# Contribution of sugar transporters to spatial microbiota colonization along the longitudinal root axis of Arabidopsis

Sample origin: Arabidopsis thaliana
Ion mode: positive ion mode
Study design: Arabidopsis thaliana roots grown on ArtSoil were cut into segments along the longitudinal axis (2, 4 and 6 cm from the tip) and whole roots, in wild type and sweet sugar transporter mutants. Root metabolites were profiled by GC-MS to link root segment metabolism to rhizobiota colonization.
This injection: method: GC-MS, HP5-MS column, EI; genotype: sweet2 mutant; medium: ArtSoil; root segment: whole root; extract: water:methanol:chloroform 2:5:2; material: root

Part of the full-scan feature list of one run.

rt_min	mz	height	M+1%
10.93	204.0	2.8e3	-
10.93	320.1	2.8e3	-
10.93	151.0	2.3e3	-
10.93	306.1	1.1e4	-
10.93	305.1	5.3e3	-
10.93	222.1	2.7e3	-
10.93	105.0	2.1e3	-
10.93	260.0	2.0e3	-
10.94	84.0	6.1e3	-
10.97	243.1	2.5e3	-
10.99	97.1	6.2e3	-
10.99	99.1	5.7e3	-
10.99	109.0	2.6e3	-
10.99	67.0	2.5e3	-
10.99	95.0	2.0e3	-
10.99	98.0	2.0e3	-
10.99	179.1	1.9e3	-
11.00	123.1	3.4e3	-
11.00	81.0	2.3e3	-
11.02	174.1	1.4e4	-
11.02	175.1	3.3e3	-
11.02	86.0	2.6e3	-
11.02	146.0	3.9e3	-
11.03	103.0	8.1e3	-
11.03	161.1	7.8e3	20
11.03	101.0	6.3e3	-
11.03	83.0	2.0e3	-
11.03	102.0	1.9e3	-
11.03	243.1	1.3e4	24
11.03	115.1	1.1e4	-
11.03	100.0	9.6e3	-
11.03	128.0	7.1e3	-
11.03	88.0	3.2e3	-
11.03	141.0	2.3e3	-
11.03	145.0	2.2e3	-
11.03	201.0	2.2e3	-
11.03	191.0	1.8e3	-
11.03	172.0	1.8e3	-
11.03	111.0	3.7e3	-
11.03	143.0	1.9e3	-
11.06	221.0	2.9e3	-
11.11	95.1	5.5e3	-
11.11	146.0	2.8e3	-
11.11	82.1	2.6e3	-
11.11	89.0	2.5e3	-
11.11	228.1	2.4e3	-
11.11	129.0	1.6e4	-
11.11	109.1	1.2e4	-
11.11	96.1	9.4e3	-
11.11	113.1	7.9e3	13
11.11	132.0	7.8e3	-
11.11	72.0	7.4e3	-
11.11	173.1	6.6e3	-
11.11	121.0	6.4e3	15
11.11	71.1	5.6e3	-
11.11	70.0	5.4e3	-
11.11	87.0	4.6e3	-
11.11	61.0	4.1e3	-
11.11	185.1	4.0e3	21
11.11	115.0	3.7e3	-
11.11	137.0	3.4e3	-
11.11	67.0	2.8e3	-
11.11	171.0	2.7e3	-
11.11	93.0	2.3e3	-
11.11	227.1	2.3e3	-
11.11	91.0	2.1e3	-
11.11	229.1	1.4e4	19
11.11	201.1	6.9e3	19
11.11	214.1	6.6e3	-
11.11	116.0	4.8e3	-
11.11	172.0	3.2e3	-
11.11	81.0	2.9e3	-
11.11	101.0	2.8e3	-
11.11	110.0	2.3e3	-
11.12	208.0	4.0e3	-
11.13	191.0	6.2e3	-
11.15	142.1	3.0e3	-
11.15	174.1	8.0e3	-
11.15	175.1	2.4e3	-
11.16	369.1	3.0e3	31
11.16	267.0	3.5e3	-
11.16	349.1	3.0e3	-
11.17	217.0	3.1e3	-
11.17	205.0	2.2e3	-
11.18	221.0	2.7e3	-
11.20	114.0	2.7e3	-
11.23	128.0	8.0e3	-
11.23	348.1	4.3e3	-
11.24	208.0	1.8e3	-
11.24	293.1	3.1e3	-
11.24	189.1	6.4e3	-
11.24	190.0	4.1e3	-
11.24	245.0	4.0e3	-
11.25	117.0	1.5e4	16
11.25	216.1	1.2e4	-
11.25	306.1	1.1e4	29
11.25	334.1	6.9e3	29
11.25	292.1	6.1e3	-
11.25	70.0	5.4e3	-
11.25	163.0	5.4e3	-
11.25	142.0	4.9e3	-
11.25	349.1	4.2e3	33
11.25	172.0	4.1e3	-
11.25	244.1	3.6e3	-
11.25	160.0	3.1e3	-
11.25	205.0	2.7e3	-
11.25	191.0	2.5e3	-
11.25	246.0	1.9e3	-
11.25	133.0	1.3e4	-
11.25	103.0	4.3e3	-
11.25	132.0	4.2e3	-
11.25	115.0	3.9e3	-
11.25	221.0	2.9e3	-
11.25	143.0	2.6e3	-
11.25	72.1	7.0e3	-
11.25	135.0	1.9e3	-
11.25	150.0	1.8e3	-
11.26	112.0	3.6e3	-
11.27	121.6	9.2e3	-
11.27	154.0	4.2e3	-
11.27	86.0	3.4e3	-
11.27	273.1	2.5e3	-
11.27	93.6	2.5e3	-
11.27	67.0	2.4e3	-
11.27	140.0	6.5e3	-
11.27	214.0	3.9e3	-
11.27	141.0	2.5e3	-
11.27	96.0	3.6e3	-
11.27	228.1	3.3e3	-
11.27	238.0	1.8e3	-
11.28	237.1	4.4e3	-
11.28	171.0	1.9e3	-
11.28	61.0	3.5e3	-
11.28	283.1	3.3e3	-
11.28	222.0	2.2e3	-
11.28	170.0	1.9e3	-
11.28	146.1	4.6e3	-
11.28	83.1	3.3e3	-
11.28	248.0	2.5e3	26
11.28	254.1	2.3e3	-
11.28	201.0	1.9e3	-
11.28	186.0	6.8e3	16
11.28	276.1	5.4e3	28
11.28	297.1	1.9e3	32
11.28	145.0	1.7e3	-
11.29	173.0	1.9e3	-
11.29	198.1	1.8e3	-
11.32	232.1	5.9e3	-
11.32	116.0	3.1e3	-
11.32	132.0	3.0e3	-
11.32	68.0	2.4e3	-
11.32	219.0	2.1e3	-
11.33	100.0	1.5e4	-
11.33	143.0	1.5e4	-
11.33	172.1	1.2e4	-
11.33	130.0	1.2e4	-
11.33	142.0	1.1e4	-
11.33	133.0	1.0e4	-
11.33	146.1	6.7e3	-
11.33	144.2	6.0e3	-
11.33	214.1	5.0e3	-
11.33	129.0	3.6e3	-
11.33	114.0	3.6e3	-
11.33	140.1	3.1e3	-
11.33	101.0	3.1e3	-
11.33	112.0	2.4e3	-
11.33	200.0	1.8e3	-
11.33	221.1	1.7e3	-
11.33	144.8	4.9e3	-
11.33	102.0	2.7e3	-
11.33	85.1	5.8e3	-
11.33	87.0	3.6e3	-
11.34	71.1	6.5e3	-
11.36	299.0	2.8e3	20
11.38	144.0	4.4e3	-
11.39	111.1	1.3e4	15
11.39	143.0	1.2e4	-
11.39	115.1	1.1e4	-
11.39	109.1	9.4e3	-
11.39	216.1	8.1e3	-
11.39	132.0	7.9e3	-
11.39	217.1	4.9e3	-
11.39	96.1	3.8e3	-
11.39	87.0	3.4e3	-
11.39	201.1	3.4e3	22
11.39	185.0	2.2e3	-
11.39	228.1	2.2e3	-
11.39	121.1	2.1e3	-
11.39	145.0	1.9e3	-
11.39	139.1	1.1e4	14
11.39	215.1	5.4e3	-
11.39	95.1	4.1e3	-
11.39	129.0	3.9e3	-
11.39	257.1	1.9e3	-
11.39	116.0	3.3e3	-
11.39	110.0	2.1e3	-
11.40	171.0	5.4e3	-
11.40	199.0	2.8e3	-
11.42	66.0	8.9e3	-
11.45	135.0	3.0e3	-
11.45	143.0	2.1e3	-
11.45	247.1	6.7e3	-
11.45	205.1	4.3e3	-
11.45	161.0	2.1e3	-
11.45	101.9	1.8e3	-
11.46	115.0	5.0e3	-
11.46	233.1	3.6e3	-
11.46	179.0	2.9e3	-
11.46	123.9	2.1e3	-
11.46	163.0	2.1e3	-
11.46	165.0	1.9e3	-
11.46	219.1	1.9e3	-
11.46	91.0	4.6e3	-
11.46	128.0	4.0e3	-
11.46	221.1	3.8e3	-
11.46	151.0	3.5e3	20
11.46	107.0	3.4e3	-
11.46	124.1	2.6e3	-
11.46	81.0	2.6e3	-
11.46	189.0	2.2e3	-
11.46	207.1	9.6e3	22
11.46	175.1	6.3e3	-
11.46	191.1	6.1e3	23
11.46	235.1	2.9e3	22
11.46	177.0	2.4e3	-
11.46	248.1	2.0e3	-
11.47	120.0	4.1e3	-
11.48	243.1	2.5e3	-
11.51	211.0	2.3e3	-
11.51	342.1	1.3e4	37
11.51	327.1	2.3e3	35
11.53	447.1	2.4e3	43
11.53	292.1	4.7e3	-
11.53	205.0	2.7e3	-
11.54	83.1	4.9e3	-
11.54	220.0	2.7e3	-
11.54	231.0	3.0e3	-
11.54	201.0	1.8e3	-
11.55	317.1	1.9e3	-
11.55	191.1	4.0e3	22
11.57	232.0	3.0e3	26
11.58	217.1	2.7e3	-
11.60	100.1	3.7e3	-
11.60	243.1	3.6e3	-
11.62	207.0	6.6e3	23
11.62	295.1	5.0e3	-
11.62	296.0	1.9e3	-
11.63	341.0	4.5e3	33
11.63	355.0	3.7e3	39
11.63	281.0	2.7e3	31
11.63	266.9	1.8e3	-
11.63	129.0	2.3e3	-
11.64	219.1	4.8e3	-
11.65	83.1	4.0e3	-
11.66	159.0	2.5e3	-
11.66	215.1	2.2e3	-
11.69	292.1	6.7e3	30
11.69	220.1	3.7e3	-
11.69	205.1	4.1e3	21
11.71	204.0	3.4e3	-
11.71	143.0	2.3e3	-
11.73	383.1	3.3e3	33
11.73	83.0	3.1e3	-
11.74	169.1	4.9e3	-
11.74	201.1	2.6e3	-
11.75	299.0	1.8e3	28
11.76	129.0	5.2e3	-
11.76	247.1	2.8e3	-
11.76	114.0	2.0e3	-
11.76	156.0	3.3e3	-
11.76	100.0	3.3e3	-
11.76	257.0	3.2e3	30
11.76	304.0	1.8e3	-
11.76	198.0	3.7e3	-
11.76	155.1	2.6e3	-
11.78	110.0	4.6e3	-
11.79	130.0	8.3e3	-
11.79	184.0	5.2e3	-
11.79	70.1	5.2e3	-
11.79	224.0	3.3e3	26
11.80	116.0	2.3e3	-
11.80	134.0	6.0e3	-
11.80	104.1	3.2e3	-
11.80	250.1	9.2e3	23
11.80	91.0	8.1e3	-
11.80	84.0	7.7e3	-
11.80	132.1	6.9e3	-
11.80	146.1	6.5e3	-
11.80	103.0	6.3e3	-
11.80	102.0	4.2e3	-
11.80	118.0	2.5e3	-
11.80	144.0	2.2e3	-
11.81	105.0	6.8e3	-
11.81	159.0	2.2e3	-
11.82	83.0	2.8e3	-
11.82	153.0	2.9e3	-
11.82	204.0	1.9e3	-
11.87	160.0	1.9e3	-
11.87	191.0	3.3e3	-
11.87	112.0	1.8e3	-
11.88	83.0	2.2e3	-
11.88	71.1	1.5e4	-
11.88	85.1	1.1e4	-
11.88	99.1	4.3e3	-
11.88	113.1	3.6e3	-
11.88	141.1	2.0e3	-
11.88	70.0	3.2e3	-
11.88	226.2	1.8e3	-
11.89	98.0	1.9e3	-
11.93	130.0	9.1e3	-
11.93	118.0	4.4e3	-
11.93	100.0	3.7e3	-
11.93	143.0	3.6e3	-
11.93	244.0	2.4e3	-
11.93	102.0	2.0e3	-
11.93	186.0	1.9e3	-
11.93	116.0	1.4e4	-
11.93	128.0	3.1e3	-
11.93	157.0	3.0e3	-
11.93	221.0	2.6e3	-
11.93	89.0	2.2e3	-
11.93	144.0	2.1e3	-
11.93	234.1	1.3e4	19
11.93	74.1	7.1e3	-
11.93	141.0	2.9e3	-
11.93	261.1	2.5e3	28
11.93	101.0	2.4e3	-
11.93	119.0	2.2e3	-
11.93	233.0	2.2e3	-
11.93	145.0	1.9e3	-
11.93	259.1	1.9e3	-
11.94	231.1	4.9e3	27
11.94	305.1	1.8e3	-
11.94	393.1	2.5e3	43
11.94	191.1	5.4e3	-
11.94	218.1	3.9e3	-
11.95	217.1	7.7e3	-
11.97	155.0	2.5e3	-
11.99	129.0	4.7e3	-
11.99	227.0	3.5e3	25
11.99	225.0	2.8e3	-
11.99	283.0	7.5e3	20
11.99	253.0	2.5e3	-
11.99	243.0	2.3e3	-
12.01	205.0	1.9e3	-
12.02	157.0	3.7e3	-
12.03	156.1	7.2e3	-
12.04	327.1	3.8e3	30
12.04	254.0	2.3e3	-
12.05	66.9	2.0e3	-
12.06	244.1	2.2e3	-
12.07	295.1	3.7e3	-
12.07	310.1	3.5e3	30
12.08	217.1	8.3e3	24
12.12	216.0	2.1e3	-
12.12	170.0	1.8e3	-
12.13	188.0	1.9e3	-
12.13	142.1	4.0e3	-
12.13	159.0	2.4e3	-
12.18	84.0	1.6e4	-
12.18	129.0	1.5e4	-
12.18	174.0	4.4e3	-
12.18	274.1	3.4e3	23
12.18	203.1	2.9e3	-
12.18	205.1	2.3e3	-
12.18	155.0	2.2e3	-
12.18	135.0	1.9e3	-
12.18	214.0	1.9e3	-
12.18	112.0	1.8e3	-
12.18	218.1	1.2e4	-
12.18	100.0	1.0e4	-
12.18	133.0	9.7e3	-
12.18	363.2	8.3e3	38
12.18	204.1	8.2e3	-
12.18	258.1	7.2e3	26
12.18	140.0	5.2e3	-
12.18	245.1	4.9e3	-
12.18	115.0	3.8e3	-
12.18	221.1	3.6e3	24
12.18	114.0	3.4e3	-
12.18	219.0	3.4e3	-
12.18	101.0	3.4e3	-
12.18	320.1	3.3e3	-
12.18	202.1	2.5e3	-
12.18	102.0	2.1e3	-
12.18	113.0	3.0e3	-
12.18	220.0	1.9e3	-
12.19	154.0	1.8e3	-
12.19	217.1	5.4e3	-
12.23	267.0	5.3e3	27
12.23	223.0	3.6e3	21
12.23	193.0	2.8e3	23
12.23	263.1	1.9e3	28
12.23	262.1	5.5e3	-
12.25	217.1	6.0e3	-
12.25	129.0	4.8e3	-
12.25	116.0	3.7e3	-
12.25	191.0	2.7e3	-
12.25	155.0	2.1e3	-
12.25	204.0	2.4e3	-
